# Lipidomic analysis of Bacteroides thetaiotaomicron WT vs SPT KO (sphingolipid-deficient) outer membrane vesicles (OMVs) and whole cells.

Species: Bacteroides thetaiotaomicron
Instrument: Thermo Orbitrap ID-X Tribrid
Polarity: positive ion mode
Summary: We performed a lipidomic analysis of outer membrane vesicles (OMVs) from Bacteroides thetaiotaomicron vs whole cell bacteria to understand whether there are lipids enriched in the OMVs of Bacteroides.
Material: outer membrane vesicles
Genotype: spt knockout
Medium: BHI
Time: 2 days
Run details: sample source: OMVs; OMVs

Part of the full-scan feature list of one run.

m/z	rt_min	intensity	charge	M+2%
237.149	4.18	1.0e5	-	-
516.259	4.18	6.6e4	-	-
474.884	4.18	6.5e4	-	-
678.443	4.18	6.3e4	1	-
973.945	4.18	5.1e4	-	-
256.263	4.18	5.1e4	-	-
369.125	4.19	2.4e5	1	-
315.193	4.19	1.0e5	-	-
377.266	4.19	5.1e4	-	-
344.316	4.19	8.0e4	-	-
790.589	4.20	1.6e5	1	13
358.332	4.21	1.2e5	-	-
269.248	4.21	8.5e4	-	-
296.295	4.21	8.5e4	-	-
452.870	4.21	1.6e5	-	-
371.222	4.21	8.5e4	-	-
441.298	4.21	5.4e4	-	-
454.867	4.22	1.4e5	-	-
320.256	4.22	8.2e4	-	-
281.295	4.23	3.1e5	1	-
314.305	4.23	1.8e5	-	-
329.211	4.23	1.4e5	-	-
291.253	4.23	1.3e5	1	-
379.306	4.23	8.1e4	-	-
704.516	4.23	7.5e4	1	-
241.216	4.23	7.1e4	-	-
748.542	4.23	5.5e4	1	-
335.279	4.23	3.0e5	1	-
322.272	4.23	2.4e5	1	-
484.384	4.23	2.4e5	1	-
528.411	4.23	2.2e5	1	-
440.358	4.23	2.0e5	1	-
352.306	4.23	1.7e5	1	-
572.437	4.23	1.5e5	1	-
396.332	4.23	1.4e5	1	-
616.463	4.23	1.3e5	1	-
660.489	4.23	1.1e5	1	-
415.183	4.24	3.8e5	1	-
282.279	4.24	3.1e5	1	-
451.144	4.24	1.6e5	1	-
401.167	4.24	1.5e5	1	-
680.333	4.24	1.5e5	-	-
669.323	4.24	1.2e5	1	-
736.357	4.24	9.6e4	2	-
691.305	4.24	9.4e4	-	-
577.107	4.24	9.3e4	1	-
527.130	4.24	9.2e4	1	-
753.276	4.24	8.9e4	1	-
591.064	4.24	8.7e4	1	-
429.289	4.24	8.4e4	-	-
380.337	4.24	8.3e4	-	-
717.314	4.24	8.2e4	-	-
667.050	4.24	7.9e4	-	-
363.311	4.24	7.3e4	-	-
460.294	4.24	7.1e4	-	-
437.128	4.24	6.6e4	-	-
599.062	4.24	6.4e4	-	-
487.231	4.24	5.7e4	-	-
712.359	4.24	5.6e4	-	-
815.246	4.24	5.5e4	-	-
312.253	4.24	5.1e4	-	-
335.165	4.25	3.4e5	1	-
419.118	4.25	3.0e5	1	6
255.279	4.25	2.3e5	1	-
487.105	4.25	2.2e5	1	-
383.157	4.25	1.8e5	1	-
501.121	4.25	1.8e5	1	-
433.133	4.25	1.6e5	1	-
443.178	4.25	1.4e5	1	-
330.210	4.25	1.4e5	-	-
563.091	4.25	1.3e5	1	-
685.288	4.25	1.3e5	1	-
513.114	4.25	1.2e5	1	-
442.194	4.25	1.0e5	-	-
425.135	4.25	8.9e4	1	-
549.076	4.25	8.7e4	-	-
410.167	4.25	7.8e4	1	-
258.243	4.25	7.3e4	-	-
569.108	4.25	7.0e4	1	-
585.047	4.25	6.1e4	-	-
433.193	4.25	6.0e4	-	-
492.317	4.25	5.8e4	-	-
356.280	4.25	1.3e5	1	-
369.125	4.25	8.6e4	-	-
605.079	4.25	8.6e4	1	-
555.092	4.25	6.0e4	-	-
301.216	4.25	5.7e4	-	-
393.309	4.26	3.2e5	1	-
268.264	4.26	3.2e5	1	-
279.279	4.26	1.9e5	1	-
424.363	4.26	1.4e5	1	-
497.272	4.26	1.1e5	1	-
404.337	4.26	5.4e4	-	-
576.411	4.27	1.9e5	-	-
504.320	4.27	8.5e4	1	-
664.463	4.27	7.2e4	1	-
309.204	4.27	3.2e5	1	-
271.227	4.27	7.4e4	-	-
450.873	4.27	6.8e4	-	-
542.207	4.27	6.3e4	-	-
199.169	4.28	1.8e5	-	-
468.389	4.28	1.6e5	1	-
287.222	4.28	1.3e5	-	-
353.266	4.28	7.7e4	-	-
294.277	4.29	3.3e5	-	-
512.416	4.29	9.9e4	-	-
675.419	4.29	3.2e5	2	-
697.432	4.29	2.1e5	-	-
414.895	4.29	1.9e5	-	-
302.937	4.29	1.3e5	-	-
270.921	4.29	9.6e4	-	-
474.884	4.29	9.3e4	-	-
708.489	4.29	9.2e4	-	-
260.222	4.29	6.9e4	-	-
697.934	4.30	3.5e5	-	-
296.921	4.30	2.9e5	-	-
310.936	4.30	2.1e5	-	-
482.883	4.30	1.8e5	-	-
1156.699	4.30	1.6e5	1	-
420.912	4.30	1.6e5	-	-
315.159	4.30	1.4e5	-	-
364.908	4.30	1.3e5	-	-
779.375	4.30	1.3e5	2	-
406.897	4.30	1.2e5	-	-
318.876	4.30	1.2e5	-	-
496.898	4.30	1.0e5	-	-
556.405	4.30	8.9e4	-	-
719.445	4.30	8.8e4	2	-
468.353	4.30	8.5e4	-	-
378.924	4.30	8.1e4	-	-
440.895	4.30	7.9e4	-	-
588.814	4.30	7.8e4	-	-
360.924	4.30	7.3e4	-	-
378.337	4.30	6.7e4	-	-
485.347	4.30	6.1e4	-	-
428.852	4.30	5.4e4	-	-
532.384	4.31	3.8e5	1	-
444.332	4.31	3.1e5	1	-
312.326	4.31	2.2e5	-	-
352.319	4.31	2.1e5	-	-
620.437	4.31	1.9e5	-	-
556.442	4.31	1.8e5	-	-
324.893	4.31	1.7e5	-	-
332.892	4.31	1.6e5	-	-
310.310	4.31	1.6e5	-	-
487.185	4.31	1.5e5	-	-
234.950	4.31	1.4e5	-	-
458.348	4.31	1.4e5	-	-
383.279	4.31	1.2e5	-	-
512.379	4.31	1.2e5	-	-
1200.724	4.31	1.1e5	-	-
298.310	4.31	1.1e5	-	-
428.910	4.31	9.7e4	-	-
328.477	4.31	9.0e4	-	-
343.212	4.31	8.1e4	-	-
332.212	4.31	7.8e4	-	-
504.838	4.31	7.5e4	-	-
284.937	4.31	6.8e4	-	-
468.867	4.31	2.1e5	-	-
502.374	4.31	1.8e5	1	-
400.306	4.31	1.6e5	-	-
590.427	4.31	1.5e5	-	-
427.305	4.31	1.4e5	-	-
488.899	4.31	1.3e5	-	-
434.275	4.31	9.3e4	-	-
262.216	4.31	8.6e4	-	-
492.389	4.31	6.2e4	-	-
460.868	4.31	5.1e4	-	-
726.513	4.32	2.6e5	-	-
1112.672	4.32	2.3e5	-	-
546.400	4.32	1.6e5	-	-
442.867	4.32	7.0e4	-	-
297.046	4.33	7.0e4	-	-
455.288	4.33	2.2e5	2	-
279.232	4.33	9.2e4	-	-
416.215	4.33	6.8e4	-	-
297.082	4.33	6.7e4	-	-
433.275	4.34	5.9e4	-	-
297.242	4.34	5.3e4	-	-
302.270	4.34	5.5e4	-	-
672.411	4.35	4.1e5	1	11
390.285	4.35	2.3e5	1	-
395.241	4.35	8.4e4	-	-
339.158	4.35	7.3e4	-	-
628.385	4.36	2.9e5	1	11
584.358	4.36	1.8e5	1	-
496.306	4.36	6.9e4	1	-
401.128	4.36	6.0e4	-	-
540.332	4.36	1.2e5	1	-
544.247	4.36	6.2e4	-	-
254.284	4.37	3.7e5	-	-
454.245	4.37	3.6e5	1	-
468.261	4.37	2.2e5	1	-
240.269	4.37	1.5e5	-	-
530.232	4.37	1.4e5	1	-
536.248	4.37	1.3e5	1	-
522.233	4.37	1.2e5	1	-
516.216	4.37	1.2e5	-	-
598.219	4.37	1.1e5	1	-
640.207	4.37	1.0e5	1	-
408.240	4.37	1.0e5	-	-
687.556	4.37	8.4e4	-	-
822.394	4.37	7.7e4	2	-
626.192	4.37	7.1e4	-	-
281.211	4.37	7.0e4	-	-
659.524	4.37	6.1e4	1	40
584.203	4.37	6.1e4	-	-
340.261	4.37	5.7e4	-	-
476.227	4.37	5.3e4	-	-
612.235	4.37	5.1e4	-	-
558.204	4.37	5.1e4	-	-
527.305	4.38	8.7e4	1	-
623.570	4.39	4.1e5	1	-
472.327	4.40	2.4e5	1	-
428.301	4.40	1.3e5	1	-
392.314	4.40	1.1e5	1	29
390.358	4.40	8.3e4	-	-
516.353	4.40	2.8e5	1	-
299.222	4.40	2.2e5	1	-
282.279	4.40	1.1e5	1	-
621.554	4.40	9.7e4	1	-
560.380	4.41	2.7e5	1	-
604.406	4.41	2.4e5	1	-
520.312	4.41	8.8e4	1	-
525.267	4.41	8.1e4	-	-
281.295	4.41	5.8e4	-	-
736.485	4.41	5.6e4	1	-
648.432	4.42	1.7e5	1	-
692.458	4.42	1.1e5	1	-
326.378	4.42	7.8e4	1	-
321.204	4.42	6.4e4	1	-
285.242	4.42	1.3e5	1	-
297.082	4.42	8.4e4	-	-
223.064	4.42	7.1e4	-	-
297.046	4.42	6.5e4	-	-
389.112	4.42	5.9e4	-	-
371.101	4.42	5.6e4	-	-
355.070	4.42	5.1e4	-	-
314.305	4.43	2.0e5	1	-
305.295	4.43	5.5e4	-	-
307.224	4.43	5.4e4	-	-
336.287	4.44	3.6e5	1	-
452.870	4.44	1.1e5	-	-
270.279	4.44	7.6e4	1	-
353.266	4.44	1.4e5	1	-
272.258	4.45	2.3e5	1	-
294.240	4.45	2.2e5	1	-
272.295	4.45	1.9e5	1	-
454.868	4.45	1.0e5	-	-
294.277	4.45	7.1e4	-	-
450.873	4.45	6.5e4	-	-
865.413	4.45	5.0e4	2	-
305.269	4.46	1.1e5	-	-
542.426	4.46	7.7e4	-	-
630.479	4.46	5.4e4	1	-
402.358	4.46	2.3e5	1	-
366.322	4.46	9.6e4	1	-
586.452	4.46	5.8e4	-	-
429.198	4.47	4.0e5	1	-
349.181	4.47	3.6e5	1	-
397.172	4.47	2.4e5	1	-
447.149	4.47	2.2e5	1	-
515.136	4.47	1.7e5	1	-
713.319	4.47	1.7e5	1	-
415.183	4.47	1.7e5	1	-
349.295	4.47	1.5e5	1	-
457.193	4.47	1.4e5	1	-
708.364	4.47	1.4e5	-	-
454.374	4.47	1.3e5	-	-
527.130	4.47	1.3e5	-	-
697.354	4.47	1.2e5	1	-
498.400	4.47	1.1e5	1	-
410.348	4.47	1.1e5	1	-
781.307	4.47	8.5e4	1	-
443.305	4.47	8.5e4	-	-
456.209	4.47	8.3e4	-	-
740.597	4.47	8.3e4	-	-
583.124	4.47	8.2e4	-	-
613.078	4.47	7.9e4	1	-
591.122	4.47	7.8e4	1	-
745.346	4.47	7.3e4	-	-
495.104	4.47	7.2e4	-	-
377.326	4.47	5.8e4	-	-
857.293	4.47	5.8e4	-	-
511.282	4.47	5.3e4	-	-
433.133	4.48	4.1e5	1	-
501.121	4.48	1.9e5	1	-
577.107	4.48	1.6e5	1	-
400.379	4.48	1.6e5	1	-
465.159	4.48	1.5e5	-	-
424.183	4.48	1.4e5	-	-
439.150	4.48	1.3e5	-	-
563.091	4.48	1.2e5	1	-
410.324	4.48	1.2e5	-	-
619.095	4.48	1.1e5	1	-
605.079	4.48	1.1e5	1	-
569.108	4.48	9.8e4	-	-
541.146	4.48	7.9e4	1	-
551.107	4.48	7.0e4	-	-
719.336	4.48	6.5e4	-	-
599.062	4.48	6.5e4	-	-
509.119	4.48	6.5e4	-	-
425.167	4.48	6.5e4	-	-
738.443	4.48	6.4e4	1	-
518.111	4.48	5.4e4	-	-
442.194	4.48	5.1e4	-	-
681.065	4.48	7.9e4	-	-
568.388	4.48	5.1e4	-	-
462.237	4.49	7.5e4	-	-
352.246	4.49	7.1e4	-	-
524.361	4.49	6.4e4	2	-
518.336	4.49	5.5e4	-	-
986.663	4.49	5.4e4	-	-
357.368	4.49	5.2e4	-	-
546.375	4.49	5.1e4	-	-
228.232	4.50	2.8e5	1	-
898.610	4.50	1.6e5	1	20
906.672	4.50	6.5e4	1	-
438.379	4.50	5.5e4	-	-
321.240	4.50	5.2e4	-	-
480.335	4.50	1.5e5	2	-
458.323	4.50	1.5e5	2	-
502.350	4.50	1.1e5	2	-
942.636	4.50	7.2e4	1	-
299.258	4.50	5.5e4	-	-
313.274	4.51	1.6e5	1	-
436.309	4.51	1.1e5	2	-
394.329	4.51	8.4e4	-	-
482.405	4.51	8.0e4	1	-
709.357	4.51	5.6e4	-	-
854.584	4.52	3.3e5	1	12
594.546	4.52	1.5e5	1	-
325.235	4.52	1.3e5	-	-
639.460	4.52	6.4e4	1	-
441.216	4.52	5.4e4	-	-
347.198	4.52	5.1e4	-	-
394.316	4.52	2.7e5	1	-
638.572	4.52	9.3e4	1	-
411.322	4.53	2.5e5	1	-
421.316	4.53	7.0e4	-	-
529.374	4.53	6.5e4	1	-
315.180	4.53	2.8e5	1	-
455.348	4.53	1.2e5	1	-
253.128	4.53	9.9e4	-	-
247.206	4.53	6.6e4	-	-
381.261	4.53	5.6e4	-	-
463.303	4.54	2.4e5	1	-
291.232	4.54	1.1e5	-	-
352.282	4.54	7.0e4	-	-
330.300	4.54	6.6e4	-	-
702.500	4.55	3.4e5	1	9
746.526	4.55	1.1e5	1	-
733.560	4.55	5.5e4	1	-
790.552	4.55	5.3e4	1	-
400.274	4.55	2.0e5	1	-
280.300	4.55	1.9e5	1	-
468.261	4.55	1.4e5	1	-
377.236	4.55	1.2e5	1	-
507.329	4.55	9.6e4	1	-
317.320	4.55	6.3e4	-	-
354.277	4.55	5.4e4	-	-
414.290	4.56	1.6e5	1	-
254.284	4.56	5.7e4	-	-
414.341	4.56	5.6e4	-	-
300.326	4.57	1.2e5	-	-
459.266	4.57	5.1e4	-	-
651.601	4.57	1.8e5	1	-
360.363	4.57	7.2e4	-	-
251.047	4.59	2.5e5	1	-
311.294	4.60	1.9e5	1	-
399.272	4.60	1.1e5	-	-
352.246	4.60	6.0e4	-	-
358.332	4.61	1.8e5	1	-
398.363	4.61	2.2e5	1	-
338.315	4.62	6.8e4	-	-
408.332	4.62	5.2e4	-	-
316.332	4.62	5.1e4	-	-
350.303	4.63	7.9e4	1	-
416.374	4.64	1.1e5	1	-
325.235	4.66	3.0e5	1	-
776.574	4.66	1.1e5	1	-
820.600	4.66	6.6e4	1	-
732.547	4.67	2.2e5	1	10
328.321	4.67	1.7e5	1	-
688.521	4.67	3.8e5	1	9
548.301	4.67	3.1e5	1	7
372.347	4.67	8.9e4	1	-
589.328	4.68	2.5e5	1	8
509.331	4.68	1.1e5	1	-
397.201	4.68	7.0e4	1	-
271.206	4.68	7.0e4	1	-
384.260	4.69	1.3e5	1	-
239.149	4.69	8.4e4	-	-
254.248	4.69	5.6e4	-	-
409.280	4.69	5.3e4	-	-
389.215	4.69	2.9e5	1	7
253.214	4.70	1.1e5	-	-
344.316	4.70	5.5e4	-	-
309.326	4.71	3.9e5	1	-
340.285	4.71	9.0e4	1	-
